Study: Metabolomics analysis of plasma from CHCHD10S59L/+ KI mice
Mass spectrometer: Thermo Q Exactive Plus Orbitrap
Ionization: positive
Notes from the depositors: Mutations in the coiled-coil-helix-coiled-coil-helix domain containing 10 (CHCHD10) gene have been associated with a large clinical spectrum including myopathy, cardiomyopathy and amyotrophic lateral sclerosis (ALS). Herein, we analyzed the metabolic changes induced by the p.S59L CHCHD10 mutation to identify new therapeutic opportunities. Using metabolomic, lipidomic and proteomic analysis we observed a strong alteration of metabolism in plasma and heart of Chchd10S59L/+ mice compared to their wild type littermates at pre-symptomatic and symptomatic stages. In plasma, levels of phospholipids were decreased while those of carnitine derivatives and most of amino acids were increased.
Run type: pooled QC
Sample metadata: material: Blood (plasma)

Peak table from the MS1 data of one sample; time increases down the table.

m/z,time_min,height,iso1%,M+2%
110.097,1.37,1.5e6,-,-
615.456,1.37,1.5e6,-,-
556.443,1.37,1.4e6,-,-
283.239,1.37,1.4e6,-,-
435.396,1.37,1.3e6,-,-
264.233,1.37,1.2e6,-,-
245.191,1.37,1.2e6,-,-
724.533,1.37,1.2e6,-,-
465.370,1.37,1.2e6,-,-
245.060,1.37,1.1e6,-,-
395.292,1.37,1.1e6,-,-
238.064,1.37,1.1e6,-,-
182.118,1.37,1.1e6,-,-
248.202,1.37,1.1e6,-,-
375.250,1.37,1.1e6,-,-
96.081,1.37,1.0e6,-,-
431.170,1.37,1.0e6,-,-
259.170,1.37,1.0e6,-,-
485.291,1.37,1.0e6,-,-
338.343,1.37,1.0e6,-,-
383.291,1.37,1.0e6,-,-
658.512,1.37,9.7e5,-,-
540.448,1.37,9.4e5,-,-
247.206,1.37,9.4e5,-,-
322.250,1.37,9.3e5,-,-
434.268,1.37,9.2e5,-,-
113.097,1.37,9.1e5,-,-
384.296,1.37,8.8e5,-,-
710.517,1.37,8.8e5,-,-
393.240,1.37,8.6e5,-,-
261.186,1.37,7.7e5,-,-
628.501,1.37,7.7e5,-,-
223.053,1.38,3.1e6,-,-
313.249,1.38,2.5e6,-,-
517.332,1.38,1.9e6,-,-
546.310,1.38,1.7e6,49,-
614.486,1.38,1.4e6,-,-
768.559,1.38,1.4e6,-,-
205.042,1.38,1.4e6,-,-
739.540,1.38,1.3e6,-,-
225.050,1.38,1.3e6,-,-
688.505,1.38,1.2e6,61,-
438.299,1.38,1.1e6,-,-
241.082,1.38,1.1e6,-,-
410.268,1.38,1.0e6,-,-
385.271,1.38,9.9e5,-,-
576.427,1.38,9.8e5,-,-
82.066,1.38,9.6e5,-,-
659.482,1.38,9.4e5,-,-
161.096,1.38,9.1e5,-,-
157.134,1.38,8.4e5,-,-
805.090,1.38,6.8e5,-,-
435.359,1.38,6.4e5,-,-
177.047,1.38,6.1e5,-,-
294.207,1.38,2.8e6,-,-
397.271,1.38,2.0e6,-,-
603.536,1.38,1.7e6,-,-
263.201,1.38,1.7e6,-,-
307.239,1.38,1.5e6,-,-
815.578,1.38,1.3e6,-,-
221.111,1.38,1.0e6,-,-
295.212,1.38,1.0e6,-,-
278.212,1.38,9.9e5,-,-
753.555,1.38,9.7e5,-,-
514.285,1.38,9.2e5,-,-
581.433,1.38,9.1e5,-,-
296.242,1.38,8.9e5,-,-
673.500,1.38,7.7e5,-,-
104.356,1.38,5.8e5,-,-
102.092,1.38,5.2e5,-,-
547.521,1.39,1.1e6,-,-
464.350,1.39,1.1e6,-,-
319.202,1.39,1.0e6,-,-
227.176,1.39,1.0e6,-,-
601.520,1.39,8.1e5,-,-
557.414,1.39,7.4e5,-,-
391.285,1.39,6.7e5,-,-
315.192,1.39,1.2e6,-,-
361.211,1.39,8.8e5,-,-
149.024,1.39,5.5e5,-,-
815.541,1.39,5.1e5,-,-
285.218,1.40,2.4e6,-,-
333.216,1.40,1.6e6,21,-
519.490,1.40,1.5e6,-,-
494.360,1.40,9.5e5,-,-
454.365,1.40,9.1e5,-,-
816.581,1.40,9.1e5,-,-
773.495,1.40,8.0e5,-,-
531.490,1.40,5.2e5,-,-
325.213,1.40,2.5e6,-,-
371.255,1.40,8.2e5,-,-
532.332,1.40,5.3e5,-,-
167.107,1.40,3.2e6,-,-
349.211,1.40,9.4e5,-,-
655.500,1.40,7.1e5,45,-
365.243,1.40,5.3e5,-,-
139.076,1.41,3.1e6,-,-
329.244,1.41,2.6e6,-,-
141.959,1.41,1.9e6,-,-
363.227,1.41,1.7e6,-,-
